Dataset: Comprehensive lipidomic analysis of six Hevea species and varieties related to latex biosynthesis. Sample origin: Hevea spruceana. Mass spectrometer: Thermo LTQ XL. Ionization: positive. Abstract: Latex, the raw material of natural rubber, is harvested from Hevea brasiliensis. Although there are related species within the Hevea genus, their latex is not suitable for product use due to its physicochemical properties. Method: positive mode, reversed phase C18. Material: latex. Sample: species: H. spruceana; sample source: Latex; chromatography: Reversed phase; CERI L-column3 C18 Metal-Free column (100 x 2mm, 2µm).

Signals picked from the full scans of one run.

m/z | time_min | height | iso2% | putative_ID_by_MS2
203.1 | 26.32 | 6.9e4 | - |
721.6 | 26.32 | 6.4e4 | - |
431.3 | 26.32 | 6.2e4 | - |
824.7 | 26.32 | 5.5e4 | - |
708.6 | 26.32 | 4.1e4 | - |
714.6 | 26.32 | 3.9e4 | - |
205.2 | 26.32 | 3.9e4 | - |
265.3 | 26.32 | 3.7e4 | - |
595.5 | 26.32 | 3.3e4 | - |
807.7 | 26.32 | 3.1e4 | - |
553.5 | 26.32 | 2.8e4 | - |
541.5 | 26.32 | 1.9e4 | - |
621.5 | 26.32 | 1.8e4 | - |
205.1 | 26.32 | 1.6e4 | - |
219.1 | 26.32 | 1.5e4 | - |
850.7 | 26.32 | 1.5e4 | - |
539.4 | 26.32 | 1.5e4 | - |
1129.9 | 26.32 | 1.3e4 | - |
513.4 | 26.32 | 1.3e4 | - |
756.7 | 26.32 | 1.2e4 | - |
921.8 | 26.39 | 6.4e4 | - |
1094.9 | 26.39 | 1.8e4 | - |
1123.0 | 26.39 | 1.7e4 | - |
966.8 | 26.39 | 1.6e4 | - |
1350.4 | 26.45 | 2.8e4 | - |
892.8 | 26.45 | 1.0e4 | - |
683.6 | 26.52 | 7.3e5 | - |
896.8 | 26.52 | 3.8e5 | 22 | TG 54:6, C57H98O6 [M+NH4]+
924.8 | 26.52 | 2.7e5 | - |
866.8 | 26.52 | 8.1e4 | - |
870.8 | 26.52 | 6.4e4 | - |
599.5 | 26.52 | 5.6e4 | - |
926.8 | 26.52 | 5.6e4 | - |
901.7 | 26.52 | 5.5e4 | - |
917.7 | 26.52 | 4.1e4 | - |
821.7 | 26.52 | 3.6e4 | - |
1340.4 | 26.52 | 1.6e4 | - |
879.7 | 26.52 | 1.5e4 | - |
876.7 | 26.52 | 1.1e4 | - |
911.8 | 26.52 | 1.0e4 | - |
736.7 | 26.59 | 3.2e5 | 12 |
708.6 | 26.59 | 3.0e5 | 16 |
431.4 | 26.59 | 2.2e5 | - |
691.6 | 26.59 | 1.4e5 | 15 |
838.7 | 26.59 | 1.2e5 | 21 |
432.3 | 26.59 | 6.5e4 | - |
713.6 | 26.59 | 2.3e4 | - |
1022.9 | 26.59 | 1.6e4 | - |
609.5 | 26.59 | 1.2e4 | - |
814.8 | 26.65 | 4.3e4 | - |
786.7 | 26.65 | 2.2e4 | - |
499.4 | 26.65 | 1.6e4 | - |
567.5 | 26.65 | 1.2e4 | - |
555.5 | 26.65 | 1.2e4 | - |
569.5 | 26.65 | 1.2e4 | - |
768.7 | 26.65 | 1.0e4 | - |
909.8 | 26.72 | 3.2e4 | - |
1110.9 | 26.72 | 2.5e4 | - |
954.8 | 26.72 | 2.3e4 | - |
965.8 | 26.72 | 1.8e4 | - |
1132.9 | 26.79 | 1.3e4 | - |
794.7 | 26.79 | 1.0e4 | - |
922.8 | 26.85 | 9.9e4 | - |
950.8 | 26.85 | 8.3e4 | - |
1426.4 | 26.85 | 4.4e4 | - |
1023.9 | 26.85 | 1.8e4 | - |
1414.4 | 26.85 | 1.8e4 | - |
968.8 | 26.85 | 1.6e4 | - |
731.7 | 26.85 | 1.3e4 | - |
1096.9 | 26.85 | 1.3e4 | - |
852.7 | 26.92 | 5.3e4 | 17 |
880.8 | 26.92 | 4.9e4 | - |
878.8 | 26.92 | 2.9e4 | - |
976.8 | 26.92 | 2.3e4 | - |
1416.4 | 26.92 | 2.2e4 | - |
846.8 | 26.92 | 1.7e4 | - |
948.8 | 26.92 | 1.7e4 | - |
931.8 | 26.92 | 1.6e4 | - |
820.7 | 26.92 | 1.4e4 | - |
907.8 | 26.92 | 1.2e4 | - |
782.7 | 26.92 | 1.1e4 | - |
872.8 | 26.99 | 2.5e5 | - |
575.5 | 26.99 | 3.8e4 | - |
877.7 | 26.99 | 3.2e4 | - |
835.7 | 26.99 | 2.5e4 | - |
893.7 | 26.99 | 1.7e4 | - |
898.8 | 27.06 | 4.5e5 | - | TG 54:5, C57H100O6 [M+NH4]+
722.6 | 27.06 | 3.9e5 | 15 | C48H84NO3+
750.7 | 27.06 | 2.7e5 | - |
926.8 | 27.06 | 2.5e5 | 22 |
705.6 | 27.06 | 1.2e5 | 17 |
445.4 | 27.06 | 7.0e4 | - |
599.5 | 27.06 | 4.5e4 | - |
903.7 | 27.06 | 4.1e4 | - |
485.4 | 27.06 | 4.0e4 | - |
601.5 | 27.06 | 3.9e4 | - |
513.4 | 27.06 | 3.2e4 | - |
919.7 | 27.06 | 3.2e4 | - |
499.4 | 27.06 | 2.8e4 | - |
727.6 | 27.06 | 2.6e4 | - |
1092.9 | 27.06 | 2.2e4 | - |
293.3 | 27.06 | 2.1e4 | - |
912.8 | 27.06 | 1.7e4 | - |
808.7 | 27.06 | 1.3e4 | - |
497.2 | 27.06 | 1.1e4 | - |
894.8 | 27.12 | 5.2e4 | - |
834.7 | 27.12 | 3.6e4 | - |
849.7 | 27.12 | 3.2e4 | - |
892.8 | 27.12 | 2.3e4 | - |
697.2 | 27.12 | 1.4e4 | - |
990.9 | 27.12 | 1.1e4 | - |
1163.0 | 27.19 | 4.0e4 | - |
705.6 | 27.19 | 3.3e4 | - |
1499.4 | 27.19 | 2.8e4 | - |
1191.0 | 27.19 | 2.7e4 | - |
1501.4 | 27.19 | 2.6e4 | - |
1489.5 | 27.19 | 2.2e4 | - |
1365.4 | 27.19 | 1.2e4 | - |
1488.4 | 27.19 | 1.2e4 | - |
866.7 | 27.26 | 3.3e5 | 20 |
894.8 | 27.26 | 1.4e5 | 25 |
764.7 | 27.26 | 6.3e4 | - |
459.4 | 27.26 | 3.3e4 | - |
719.6 | 27.26 | 2.8e4 | - |
796.7 | 27.26 | 2.8e4 | - |
911.8 | 27.26 | 2.5e4 | - |
1337.0 | 27.26 | 1.9e4 | - |
956.8 | 27.26 | 1.8e4 | - |
886.8 | 27.26 | 1.7e4 | - |
1366.4 | 27.26 | 1.6e4 | - |
814.8 | 27.26 | 1.3e4 | - |
249.1 | 27.26 | 1.0e4 | - |
1090.9 | 27.33 | 2.4e4 | 29 |
950.8 | 27.39 | 2.2e5 | 25 |
978.9 | 27.39 | 1.6e5 | 25 |
901.8 | 27.39 | 9.0e4 | - |
925.8 | 27.39 | 4.3e4 | - |
822.8 | 27.39 | 2.6e4 | - |
1562.5 | 27.39 | 1.7e4 | - |
716.2 | 27.39 | 1.1e4 | - |
874.8 | 27.46 | 1.9e5 | 19 | TG 52:3, C55H100O6 [M+NH4]+
903.8 | 27.46 | 6.1e4 | - |
880.8 | 27.46 | 5.6e4 | 19 |
601.5 | 27.46 | 4.2e4 | - |
848.8 | 27.46 | 4.1e4 | - |
908.8 | 27.46 | 4.0e4 | - |
1563.5 | 27.46 | 2.6e4 | - |
1573.4 | 27.46 | 2.5e4 | - |
863.7 | 27.46 | 2.1e4 | - |
934.8 | 27.46 | 1.7e4 | - |
931.8 | 27.46 | 1.6e4 | - |
1438.4 | 27.46 | 1.3e4 | - |
647.5 | 27.46 | 1.1e4 | - |
900.8 | 27.53 | 6.1e5 | - |
928.8 | 27.53 | 3.2e5 | - |
603.5 | 27.53 | 5.7e4 | - |
905.8 | 27.53 | 4.9e4 | - |
599.5 | 27.53 | 3.1e4 | - |
914.8 | 27.53 | 2.9e4 | 25 |
921.7 | 27.53 | 2.8e4 | - |
810.8 | 27.53 | 2.5e4 | - |
883.8 | 27.53 | 2.0e4 | - |
1166.0 | 27.53 | 1.3e4 | - |
1139.0 | 27.53 | 1.2e4 | - |
1314.1 | 27.53 | 1.0e4 | - |
894.8 | 27.60 | 7.3e4 | - |
1339.1 | 27.60 | 2.6e4 | - |
920.8 | 27.60 | 2.6e4 | - |
836.8 | 27.60 | 1.4e4 | - |
1208.1 | 27.60 | 1.1e4 | - |
1513.5 | 27.66 | 2.0e4 | - |
888.8 | 27.66 | 1.4e4 | - |
862.8 | 27.66 | 1.4e4 | - |
894.8 | 27.73 | 7.8e5 | 22 |
922.8 | 27.73 | 3.1e5 | 24 |
1231.0 | 27.73 | 5.7e4 | - |
1161.0 | 27.73 | 5.5e4 | - |
877.7 | 27.73 | 3.8e4 | - |
1189.0 | 27.73 | 1.6e4 | - |
1044.9 | 27.73 | 1.6e4 | - |
1489.1 | 27.73 | 1.5e4 | - |
978.9 | 27.80 | 2.3e5 | 30 |
850.8 | 27.80 | 4.6e4 | - |
824.8 | 27.80 | 4.1e4 | 21 |
1008.9 | 27.80 | 3.3e4 | - |
1260.1 | 27.80 | 2.3e4 | - |
551.5 | 27.80 | 1.7e4 | - |
992.9 | 27.80 | 1.0e4 | - |
902.8 | 27.86 | 3.8e5 | 25 | TG 54:3, C57H104O6 [M+NH4]+
876.8 | 27.86 | 1.2e5 | 20 |
1587.5 | 27.86 | 2.2e4 | - |
807.2 | 27.86 | 1.9e4 | - |
1341.1 | 27.86 | 1.8e4 | - |
397.4 | 27.86 | 1.7e4 | - |
605.5 | 27.86 | 1.7e4 | - |
916.8 | 27.86 | 1.6e4 | - |
577.5 | 27.86 | 1.5e4 | - |
930.8 | 27.93 | 1.6e5 | - | TG 56:3, C59H108O6 [M+NH4]+
908.8 | 27.93 | 5.4e4 | 18 |
1159.0 | 27.93 | 2.4e4 | - |
